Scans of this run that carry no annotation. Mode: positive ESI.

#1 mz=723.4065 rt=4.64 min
89.061 12
125.096 13
133.085 23
151.110 9
184.075 26
197.118 11
215.128 89
227.128 9
259.158 12
719.432 11
720.392 21
720.909 40
721.411 45
723.397 100

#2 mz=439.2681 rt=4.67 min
125.095 18
149.127 11
171.138 16
177.120 9
177.139 9
193.025 9
227.126 12
293.169 9
386.180 10
421.272 11
436.282 10
437.258 19
437.292 23
439.267 100

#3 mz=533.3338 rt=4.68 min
89.061 35
184.071 78
189.114 35
199.134 37
217.143 48
373.222 100
393.224 34
515.339 34
516.319 34
518.325 60
530.341 49
531.257 42
531.313 76
531.360 37

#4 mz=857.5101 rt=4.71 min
133.086 3
171.103 3
171.142 3
172.140 2
199.141 2
215.127 2
853.456 3
853.521 8
854.478 6
854.550 6
855.446 5
855.484 4
855.966 5
857.508 100

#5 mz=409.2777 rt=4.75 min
89.060 11
95.078 7
105.073 7
121.039 11
167.106 8
171.137 100
172.137 8
205.199 8
221.155 7
389.244 22
390.247 7
393.264 7
407.255 53
407.370 9

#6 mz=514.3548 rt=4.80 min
133.089 25
171.139 100
172.139 18
175.111 12
283.134 16
293.167 12
336.151 14
339.191 13
377.222 11
495.335 23
497.329 43
511.308 32
512.286 22
514.350 87

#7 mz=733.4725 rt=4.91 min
89.060 17
133.089 11
184.072 8
199.135 11
215.127 19
323.262 14
713.402 9
729.915 10
730.299 8
730.373 8
730.417 32
730.925 11
731.417 32
733.468 100

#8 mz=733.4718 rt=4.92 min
133.086 8
163.109 6
177.111 8
215.127 13
229.158 7
323.255 12
324.262 8
656.366 6
729.444 7
730.398 9
730.437 11
731.416 23
731.904 8
733.469 100

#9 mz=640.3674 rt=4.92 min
133.085 28
137.097 21
199.128 25
215.128 82
216.128 21
241.144 23
259.158 21
323.261 28
637.323 40
637.405 34
637.852 23
638.327 32
638.400 31
640.370 100

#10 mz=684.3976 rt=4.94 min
125.096 9
133.083 9
189.110 9
199.134 19
215.126 32
239.165 9
602.831 8
622.341 9
623.338 9
681.345 54
681.423 13
681.892 12
682.356 40
684.398 100

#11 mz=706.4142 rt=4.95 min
89.061 9
133.086 8
199.133 11
215.128 22
239.165 9
321.242 10
668.913 8
685.378 8
703.343 7
703.422 34
703.928 19
704.425 27
704.883 11
706.412 100

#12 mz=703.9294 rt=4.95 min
199.135 28
215.128 100
227.129 35
233.070 28
239.167 27
259.161 35
277.096 26
694.395 28
700.396 44
700.904 25
701.419 74
701.872 24
701.932 52
702.400 61

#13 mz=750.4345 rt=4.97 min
133.084 23
184.071 15
199.128 19
215.128 49
277.213 13
321.238 15
437.191 17
479.241 11
712.425 11
747.422 54
747.909 12
747.956 20
748.460 71
750.434 100

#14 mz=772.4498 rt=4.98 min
133.085 13
184.073 14
199.135 14
215.129 25
216.131 14
321.245 15
693.403 12
768.448 13
769.420 16
769.964 20
770.440 19
770.484 24
770.938 22
772.449 100

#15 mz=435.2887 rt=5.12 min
81.070 8
89.058 6
121.040 22
133.087 4
139.051 7
215.139 4
315.216 4
360.184 4
417.276 27
418.282 7
419.279 4
432.308 4
433.248 16
435.284 100

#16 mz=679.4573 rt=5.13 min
133.084 8
184.072 6
215.123 11
279.232 6
323.259 6
337.235 7
503.304 6
676.384 16
676.881 7
676.902 8
677.398 20
677.445 20
677.926 6
679.459 100

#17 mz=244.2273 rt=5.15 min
83.051 6
95.086 11
99.077 7
109.103 10
159.076 7
173.065 7
182.048 7
183.174 8
189.162 7
200.075 7
226.217 11
227.203 14
231.139 8
244.228 100

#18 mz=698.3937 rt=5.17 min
89.063 29
125.097 30
133.084 25
145.082 24
175.096 23
189.112 20
199.134 34
201.123 22
215.126 100
321.242 25
695.373 57
695.422 61
696.368 57
696.419 36

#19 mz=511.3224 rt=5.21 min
121.100 5
156.142 4
230.134 4
249.143 5
263.079 5
326.195 5
425.250 5
450.228 5
494.243 5
495.321 7
495.398 5
509.280 9
509.326 21
511.325 100

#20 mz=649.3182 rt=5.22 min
89.060 13
133.088 16
177.118 11
215.130 10
227.126 9
335.221 15
645.397 14
646.321 10
646.376 20
646.415 23
646.870 9
647.356 28
647.406 46
649.321 100

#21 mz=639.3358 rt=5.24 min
133.089 23
161.095 9
189.114 10
199.135 11
215.129 9
451.236 15
635.878 11
636.342 13
636.386 32
636.860 13
636.891 20
637.335 19
637.400 21
639.340 100

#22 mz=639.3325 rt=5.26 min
89.059 23
125.095 17
133.085 15
199.130 10
209.156 12
227.125 15
277.220 11
607.349 10
635.889 10
636.385 54
636.901 22
637.326 17
637.378 39
639.333 100

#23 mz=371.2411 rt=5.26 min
99.082 8
126.099 9
171.096 13
189.109 14
227.137 10
268.264 27
277.212 15
335.249 8
352.242 8
353.265 9
359.208 10
369.159 8
369.254 21
371.245 100

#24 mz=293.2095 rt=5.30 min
93.071 10
109.088 6
124.071 6
168.029 6
175.112 7
189.051 6
192.105 5
233.196 7
237.130 9
249.222 7
253.163 7
275.207 8
276.202 8
293.210 100

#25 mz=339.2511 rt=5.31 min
93.074 8
109.114 8
127.094 8
167.121 7
180.095 7
286.225 8
295.165 8
308.290 7
321.183 35
322.185 8
322.207 11
337.199 16
337.233 39
339.248 100

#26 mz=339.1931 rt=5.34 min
109.099 13
119.088 13
123.120 11
149.132 8
165.095 12
166.131 9
178.138 8
205.120 8
217.156 8
285.159 8
321.184 100
322.176 14
337.237 30
339.189 65

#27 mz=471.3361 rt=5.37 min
81.068 4
135.118 5
149.093 5
199.148 4
211.095 4
251.203 5
277.219 5
453.334 15
454.334 6
455.313 5
468.335 6
469.275 6
469.314 19
471.331 100

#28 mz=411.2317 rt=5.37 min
93.074 6
121.064 5
123.080 6
171.136 5
175.142 5
199.144 6
202.171 5
259.137 5
266.165 5
273.187 5
307.149 5
387.192 5
409.255 9
411.237 100

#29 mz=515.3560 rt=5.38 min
89.058 3
97.101 2
99.045 2
133.086 3
177.117 3
201.147 2
211.126 2
477.307 2
497.365 2
499.332 2
512.304 3
512.342 6
513.342 21
515.355 100

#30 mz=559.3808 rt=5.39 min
89.059 4
99.078 2
177.116 3
189.111 2
227.127 4
325.276 2
355.229 2
539.316 2
541.342 3
543.313 3
556.328 3
556.382 2
557.362 11
559.381 100
